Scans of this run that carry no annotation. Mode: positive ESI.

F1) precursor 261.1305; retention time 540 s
m/z (Th)     Abund
109.0458     5
126.0265     11
135.0893     6
136.0848     8
140.8688     5
174.1022     7
178.0962     6
192.1083     5
201.0806     5
216.1441     6
228.8956     10
243.1510     8
261.1306     100

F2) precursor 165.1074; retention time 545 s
m/z (Th)     Abund
81.0433      5
83.0596      6
84.0423      2
95.0498      3
107.0415     3
123.0863     3
124.0878     100
125.0706     5
125.0847     6
125.1057     4
126.0660     3
148.0851     10
149.0890     5
149.1137     3

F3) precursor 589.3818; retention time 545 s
m/z (Th)     Abund
80.9500      5
87.0458      4
101.0745     3
165.0499     3
171.0272     3
182.8970     3
184.8843     3
190.9741     3
226.9583     5
256.9122     3
267.1796     3
279.2292     3
352.8929     3
473.2427     3
494.9054     7
514.2739     3
587.3510     3
587.4444     4
587.4739     7
587.5484     100
587.7382     3
589.3837     23

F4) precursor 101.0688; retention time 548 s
m/z (Th)     Abund
83.0842      5
101.0713     100

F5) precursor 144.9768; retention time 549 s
m/z (Th)     Abund
104.0457     4
116.9696     2
121.9659     100
123.9632     5
131.9607     15

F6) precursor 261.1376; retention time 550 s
m/z (Th)     Abund
90.9777      100
122.0886     25
126.0275     51
126.8903     14
158.9638     34
175.9561     19
190.9012     16
203.0994     21
209.9093     16
220.1385     39
246.0936     34
259.1481     17

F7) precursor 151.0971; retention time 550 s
m/z (Th)     Abund
94.0669      20
110.0620     23
127.0836     39
151.0934     100

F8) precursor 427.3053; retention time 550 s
m/z (Th)     Abund
82.9462      6
90.9765      17
114.0885     5
117.9562     8
128.0439     5
146.8858     8
170.0245     6
191.0658     6
201.9556     5
223.0821     5
226.9534     20
259.0157     6
284.7928     5
311.2956     5
312.8238     9
359.2066     5
417.7466     5
425.2192     6
425.2955     6
425.3418     6
425.5066     6
427.3034     100

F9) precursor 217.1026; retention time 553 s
m/z (Th)     Abund
80.9482      24
82.9453      9
90.9777      18
130.0140     4
156.0370     3
156.0832     5
175.1081     4
176.0852     4
178.1037     7
200.1064     6
217.1055     100

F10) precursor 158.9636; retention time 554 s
m/z (Th)     Abund
90.9768      100
99.0595      7
118.0378     5

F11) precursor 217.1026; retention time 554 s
m/z (Th)     Abund
80.9478      31
90.9780      6
134.0760     6
148.0860     10
151.0866     5
158.0445     4
174.0871     4
176.1364     4
199.0951     5
200.0798     6
202.0622     4
217.1042     100

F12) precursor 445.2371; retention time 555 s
m/z (Th)     Abund
90.9786      5
101.0665     9
119.0462     5
133.0867     5
147.0109     6
158.9659     7
175.9512     7
195.9707     9
263.9731     5
279.0517     5
312.9761     5
314.1201     5
331.9452     5
333.1029     6
398.8368     7
399.2437     8
402.3711     12
425.7134     7
442.2162     5
443.2430     7
443.3350     100
445.2387     61

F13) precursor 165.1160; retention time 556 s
m/z (Th)     Abund
84.0456      5
107.0587     4
123.0919     3
124.0647     5
124.0875     100
125.0734     4
125.0907     4
145.0786     3
147.0950     5
148.0559     3
148.0860     12
149.0872     2
165.1134     27

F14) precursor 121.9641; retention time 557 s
m/z (Th)     Abund
79.9305      12
103.9579     7
121.9650     100

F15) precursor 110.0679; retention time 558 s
m/z (Th)     Abund
88.0071      7
97.0088      6
106.0156     5
110.0698     100

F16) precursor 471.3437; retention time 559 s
m/z (Th)     Abund
80.9461      33
104.9939     100
133.0859     30
135.0060     33
180.9940     32
200.9523     26
204.9829     26
224.2583     39
237.1394     26
259.0057     58
293.3622     35
326.8856     36
336.2264     29
337.1048     68
368.1784     29
405.0350     31
405.1574     27
411.3156     62
452.3304     33
467.7829     27
468.3553     43
469.3168     53

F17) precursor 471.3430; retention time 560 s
m/z (Th)     Abund
104.9925     70
130.0992     34
138.1346     27
158.9661     27
184.8872     53
191.0667     28
192.9247     29
200.9558     55
233.0316     69
279.1519     26
305.0982     26
322.9890     26
336.8426     26
337.1037     100
351.1465     26
352.1990     44
353.1696     29
380.1783     26
455.2393     26
464.8150     29
468.3725     34
469.3102     31

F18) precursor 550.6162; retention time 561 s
m/z (Th)     Abund
80.9480      48
87.0310      41
95.0857      52
165.0800     48
181.0772     43
186.1201     51
215.9933     54
216.9222     48
259.2069     52
261.1645     43
278.0373     54
293.9648     51
298.3461     100
302.3062     46
331.9388     51
337.1034     77
476.3985     52
487.2784     52
491.1053     44
511.0971     51
545.1321     52
548.3549     56

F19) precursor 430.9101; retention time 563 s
m/z (Th)     Abund
90.9769      28
109.1008     9
124.8865     8
136.0781     8
138.0992     10
158.9641     43
162.9970     10
169.9791     8
170.0295     8
221.1215     8
226.9518     100
266.8833     8
294.9339     12
295.0916     10
344.0862     10
371.3577     9
427.3023     8
428.2684     9
428.3075     52
428.3578     8
429.2092     10
429.2813     71

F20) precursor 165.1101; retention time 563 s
m/z (Th)     Abund
81.0427      2
83.0617      7
84.0461      4
107.0619     3
120.9776     3
123.0964     3
124.0861     100
125.0728     9
148.0893     11
165.1107     69

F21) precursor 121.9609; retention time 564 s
m/z (Th)     Abund
105.0517     100

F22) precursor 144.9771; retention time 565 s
m/z (Th)     Abund
121.9660     100
122.9669     2
123.9637     2
131.9612     13
144.9804     23

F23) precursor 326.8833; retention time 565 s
m/z (Th)     Abund
87.9787      8
90.9757      100
106.9499     7
121.0615     9
123.0307     6
148.0111     6
156.9692     6
158.9401     8
158.9638     82
181.0819     8
190.9187     6
190.9713     7
205.0847     8
213.9831     7
244.1772     9
253.1424     8
269.1202     8
271.1164     6
280.9525     8
283.1471     10
324.8586     7
325.1659     9

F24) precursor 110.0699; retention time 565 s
m/z (Th)     Abund
97.0079      9
99.5113      10
108.5138     15
110.0709     100

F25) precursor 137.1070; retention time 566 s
m/z (Th)     Abund
96.0791      8
122.0808     8
137.1079     100

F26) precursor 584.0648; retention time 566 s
m/z (Th)     Abund
90.9800      12
99.0790      17
100.0832     12
172.1416     16
177.0255     13
195.9701     35
213.9634     12
223.9468     12
226.9503     14
232.9075     12
233.0345     17
264.1890     15
267.1173     12
311.0232     22
313.2815     13
338.1096     13
399.9261     18
439.8173     14
581.2571     26
581.3097     13
582.3670     100
584.0620     23

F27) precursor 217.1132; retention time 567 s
m/z (Th)     Abund
80.9466      100
82.9460      17
90.9795      58
92.9818      18
156.9855     15
162.1028     18
173.9869     15
175.1021     13
177.1156     11
200.0988     17
201.0789     18

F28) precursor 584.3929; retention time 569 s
m/z (Th)     Abund
87.0437      15
99.0818      18
148.0866     15
157.1054     19
233.0276     25
253.9112     14
253.9416     14
263.9564     26
283.1270     17
295.1489     18
331.9567     15
379.8693     15
406.0658     18
433.8378     17
536.8516     15
537.0663     15
553.3416     17
581.4520     38
582.3698     100
582.4305     15
582.8657     55
584.3893     84

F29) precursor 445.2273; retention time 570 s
m/z (Th)     Abund
83.0738      5
148.0056     6
158.9623     10
171.1001     7
173.9857     8
191.0219     5
195.0992     5
243.0203     6
263.9584     6
301.0148     9
333.1044     11
346.9995     8
389.1741     17
399.2352     10
399.9260     8
400.2212     6
422.9810     10
442.2998     7
443.1579     6
443.2306     26
443.2852     8
443.3355     100

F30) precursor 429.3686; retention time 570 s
m/z (Th)     Abund
90.9766      21
139.0751     7
158.9646     16
165.0906     20
167.0349     5
168.0429     5
177.0908     7
190.9712     10
191.0706     5
194.0534     6
206.1292     9
219.1409     5
226.9520     57
258.0044     5
265.0758     7
333.2201     6
359.2333     5
362.9308     5
427.2422     23
427.3033     100
427.3543     7
429.3749     47

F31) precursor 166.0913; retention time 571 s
m/z (Th)     Abund
81.0425      5
84.0444      5
109.0765     2
123.0800     2
123.0952     2
124.0871     100
125.0835     11
125.1062     2
126.0851     2
139.1204     2
148.0689     3
148.0854     4
149.0713     5
150.0661     6

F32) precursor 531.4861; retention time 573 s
m/z (Th)     Abund
123.0512     4
152.9631     4
162.9652     4
177.1215     4
195.9666     6
213.9877     4
223.9629     5
226.9515     26
227.9618     5
239.0928     6
244.0136     4
255.1184     4
263.9599     6
320.9527     6
368.9527     6
436.9395     5
461.1582     4
482.9379     5
529.2643     8
529.3647     8
529.4890     4
531.4890     100

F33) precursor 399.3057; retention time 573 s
m/z (Th)     Abund
152.9506     4
161.0937     4
162.0635     3
184.8658     4
195.0205     4
197.0795     7
219.0715     5
224.1216     5
226.9497     4
233.0322     4
233.0776     8
265.1041     4
328.9220     3
334.0139     4
355.1969     4
379.3198     6
397.1650     4
397.2776     6
397.3342     4
397.4514     4
397.7405     3
399.3088     100

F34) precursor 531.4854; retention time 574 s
m/z (Th)     Abund
155.9694     2
158.9674     6
190.0137     3
191.0851     3
193.0780     2
195.9698     3
213.9858     2
226.9515     17
259.2304     2
275.0909     2
295.9006     2
309.1407     2
326.9430     2
327.0506     2
337.1022     2
341.1569     2
368.9516     2
384.2025     2
430.3294     2
529.2625     2
529.3887     2
531.4861     100

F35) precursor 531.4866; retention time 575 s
m/z (Th)     Abund
90.9763      3
110.9369     1
121.1025     1
158.9654     3
185.8858     1
191.0181     2
226.9493     11
259.0033     2
263.9513     3
284.1551     1
300.9570     2
326.9438     2
337.1098     3
362.9272     1
386.9695     2
436.9432     2
458.0423     1
485.9818     2
503.3270     1
529.3402     2
529.4106     1
531.4861     100

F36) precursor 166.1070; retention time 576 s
m/z (Th)     Abund
84.0438      2
107.0626     2
123.0848     3
124.0872     100
125.0829     8
148.0850     8
149.0829     3

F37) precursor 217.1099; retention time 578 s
m/z (Th)     Abund
80.9479      21
90.9764      18
130.0662     3
136.0893     2
148.0923     2
150.1053     5
187.0882     4
199.0974     7
200.1257     3
200.2209     3
217.1062     100

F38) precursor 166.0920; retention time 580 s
m/z (Th)     Abund
81.0439      3
83.0607      5
84.0454      5
109.0788     2
122.0721     2
124.0868     100
124.1155     2
125.0834     9
148.0896     5
149.0802     4

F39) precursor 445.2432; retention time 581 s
m/z (Th)     Abund
83.0613      6
90.9750      7
152.9657     4
170.9447     4
194.9963     4
195.1156     4
195.9724     4
208.9336     4
211.0998     4
226.9504     6
264.9590     4
275.0566     4
298.9967     4
315.0659     4
318.9204     7
333.0974     4
389.1790     4
399.2361     5
410.7920     6
443.2256     21
443.3319     73
445.2398     100

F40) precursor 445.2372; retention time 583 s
m/z (Th)     Abund
101.0693     5
138.0636     6
166.0883     4
195.1051     3
195.9701     6
223.1006     3
233.0282     7
259.0327     5
294.9444     3
315.0966     7
333.1132     4
341.1962     4
345.1715     3
379.1439     3
389.1701     10
399.2465     3
400.2363     3
428.3849     3
443.2178     10
443.3022     6
443.3385     39
445.2344     100

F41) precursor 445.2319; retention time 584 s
m/z (Th)     Abund
87.9736      8
90.9786      7
101.0761     7
123.0427     9
183.0730     7
184.8885     7
191.1525     7
213.9803     11
259.0367     9
308.9944     9
315.0987     10
331.9409     20
342.1963     10
379.0270     7
389.1781     13
399.2437     12
404.9790     8
411.1977     7
442.2954     8
443.1891     8
443.2280     13
443.3359     100

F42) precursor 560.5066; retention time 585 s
m/z (Th)     Abund
87.0478      7
116.0219     5
159.9697     5
163.1139     5
165.0157     5
169.0533     6
175.9861     7
226.9489     11
310.3146     5
354.0483     5
419.9819     6
457.2706     7
468.8847     5
490.4572     5
499.3760     5
515.3169     14
536.3578     10
536.9728     6
557.3334     5
557.4169     11
558.3090     7
560.5112     100

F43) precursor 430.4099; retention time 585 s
m/z (Th)     Abund
90.9757      37
101.1141     9
123.1182     15
143.0248     12
151.0113     7
158.9563     13
159.1121     9
165.0901     8
217.1047     10
226.9522     100
235.9651     11
287.1559     9
293.1384     12
294.9459     11
301.7672     10
302.9543     8
352.9627     9
361.2309     7
363.9402     8
428.3063     28
428.3344     16
430.4099     54

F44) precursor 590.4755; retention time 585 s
m/z (Th)     Abund
102.0932     7
137.0908     7
167.1032     7
170.0285     7
190.0352     7
216.9287     8
235.9622     13
263.9610     16
267.1528     7
310.3144     6
358.9807     6
453.2416     6
454.8478     7
494.8962     8
496.8932     7
587.3840     12
587.5486     100
588.3986     10
588.5540     20
588.8825     8
588.9414     7
590.4750     42

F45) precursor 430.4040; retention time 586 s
m/z (Th)     Abund
90.9753      19
100.1148     5
118.1206     5
158.9245     5
158.9622     33
166.0519     6
169.0372     6
173.9901     7
174.0862     6
205.0783     6
220.0066     5
226.9531     100
238.1441     7
259.9770     5
345.9435     6
365.1255     8
388.9979     6
393.3171     5
428.2356     9
428.3038     27
428.3490     5
430.4008     56

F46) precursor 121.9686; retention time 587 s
m/z (Th)     Abund
82.0649      8
98.9474      5
105.0449     5
118.9492     8
121.9662     100

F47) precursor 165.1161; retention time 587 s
m/z (Th)     Abund
81.0415      3
83.0610      4
84.0422      2
107.0590     3
108.0654     3
123.0853     2
124.0873     100
125.0724     10
125.1054     3
136.0740     3
147.0900     3
148.0884     5
149.0892     7
153.0212     4
165.1144     46

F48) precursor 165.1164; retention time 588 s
m/z (Th)     Abund
81.0425      3
83.0627      4
84.0447      4
85.0391      3
106.0676     2
107.0606     5
119.0868     2
122.0806     4
123.0882     5
124.0870     100
125.0821     10
148.0835     6
149.0595     3

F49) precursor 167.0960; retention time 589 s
m/z (Th)     Abund
80.9470      2
81.0408      7
84.0434      4
85.0273      3
85.0781      2
87.9991      3
108.0034     3
108.0566     2
124.0871     100
125.0856     14
126.0623     3
149.0864     3
149.9553     2
150.0678     6
150.0892     5
151.0165     4
167.0981     23

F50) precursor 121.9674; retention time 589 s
m/z (Th)     Abund
94.0052      8
121.9657     100

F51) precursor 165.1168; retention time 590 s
m/z (Th)     Abund
83.0607      6
107.0609     3
108.0431     3
124.0497     4
124.0870     100
125.0424     2
125.0715     5
147.0881     4
148.0851     9
150.0929     3
165.1141     53

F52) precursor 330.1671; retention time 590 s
m/z (Th)     Abund
95.0486      20
113.9968     19
123.0441     19
131.0691     20
135.0013     16
149.0608     100
162.0132     18
183.0702     18
187.1561     21
195.9727     14
197.1154     23
202.1541     17
207.1233     28
217.1066     16
221.0311     20
255.1231     25
256.1210     20
264.9538     16
283.1496     30
301.1295     17
328.2270     15
328.3760     19

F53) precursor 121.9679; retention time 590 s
m/z (Th)     Abund
80.9737      22
82.0686      14
95.0613      21
103.9546     11
121.9662     100

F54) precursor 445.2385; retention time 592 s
m/z (Th)     Abund
87.9749      5
104.0126     5
107.9664     5
158.9657     11
170.0335     6
179.0689     6
210.0660     5
216.9203     6
226.9527     8
233.0211     7
233.0453     7
245.1187     6
331.9480     10
343.0870     5
371.1369     5
375.2848     6
389.1651     7
399.2361     24
442.2187     5
443.2180     8
443.3355     56
445.2374     100

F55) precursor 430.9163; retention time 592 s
m/z (Th)     Abund
90.9754      20
92.9805      4
158.9673     20
162.9921     7
168.0366     5
177.0889     4
184.8892     5
223.0956     4
226.9508     100
230.9842     5
235.9727     7
279.0685     6
316.0492     5
340.9538     4
348.2260     4
348.9916     5
362.9043     4
391.1787     6
391.9239     4
428.2001     5
428.3122     17
429.2833     35

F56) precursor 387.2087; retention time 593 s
m/z (Th)     Abund
89.0548      28
93.0311      20
105.0041     33
147.0120     20
169.0344     51
190.0238     17
191.0181     32
216.9219     43
218.9079     16
231.0909     16
241.9797     21
280.1259     17
295.0920     17
299.1540     20
317.8654     24
321.0993     21
341.1952     57
357.2516     19
385.1115     57
385.2096     22
385.2585     86
385.2837     100

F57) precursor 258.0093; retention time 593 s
m/z (Th)     Abund
87.9765      30
90.9763      100
104.0080     39
108.9894     9
122.9791     9
125.0727     7
133.9844     12
138.9949     6
147.0147     13
154.9671     6
155.9649     5
177.0795     5
189.0736     7
190.0173     28
190.1242     13
190.9038     14
191.0055     6
198.1238     11
214.9953     6
216.1208     17
229.1184     19
256.2727     8

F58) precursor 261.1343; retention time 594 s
m/z (Th)     Abund
86.0545      50
90.9780      100
91.9811      41
103.0123     40
126.0263     98
179.1010     38
185.0945     33
195.9752     45
206.1217     47
234.1371     38

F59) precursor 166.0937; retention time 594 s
m/z (Th)     Abund
83.0424      3
84.0452      2
107.0643     4
108.0593     2
123.0935     4
124.0865     100
125.0744     8
126.0446     4
148.0868     5

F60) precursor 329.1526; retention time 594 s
m/z (Th)     Abund
90.9758      22
91.0564      7
94.0378      5
107.0453     5
123.0283     6
134.9830     5
137.1095     5
149.0638     17
151.0125     5
172.1184     6
192.9015     6
207.1232     9
211.1729     7
251.1370     6
256.1257     6
263.9595     7
286.1895     6
289.2176     8
308.0294     6
327.1464     7
327.2643     9
329.1561     100

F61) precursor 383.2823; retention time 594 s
m/z (Th)     Abund
80.9465      14
90.9786      6
101.0719     6
123.0432     13
132.9831     5
137.0559     7
152.9613     5
179.0977     5
203.1254     7
247.0940     9
255.1171     6
269.1295     6
269.8767     7
275.1665     8
288.9549     5
305.1763     6
381.1280     22
381.1833     8
381.2207     7
381.2840     7
381.3264     7
383.2772     100

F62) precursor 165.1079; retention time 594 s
m/z (Th)     Abund
80.0466      2
82.0661      3
83.0629      4
84.0459      2
107.0575     3
123.0896     4
124.0550     3
124.0870     100
125.0836     7
126.0734     3
133.8341     2
138.0860     3
147.0905     7
148.0559     3
148.0861     11

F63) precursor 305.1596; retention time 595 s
m/z (Th)     Abund
82.9431      6
87.0436      6
104.0092     6
105.0010     9
109.0014     7
136.1092     5
147.0171     7
155.9527     7
162.9198     9
167.0764     6
170.0318     25
182.0849     5
190.0185     22
191.0208     8
236.9970     5
246.1234     6
249.1413     5
267.8775     8
294.9836     7
303.1184     6
303.1486     19
305.1580     100

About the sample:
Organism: Homo sapiens
Instrument: impact
Study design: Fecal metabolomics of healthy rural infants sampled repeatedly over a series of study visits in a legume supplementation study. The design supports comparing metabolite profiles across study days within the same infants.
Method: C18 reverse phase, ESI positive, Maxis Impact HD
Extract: ethanol-water (9:1)
Time: day 12
Clinical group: healthy
Material: feces
Project: Malawi Legume Study
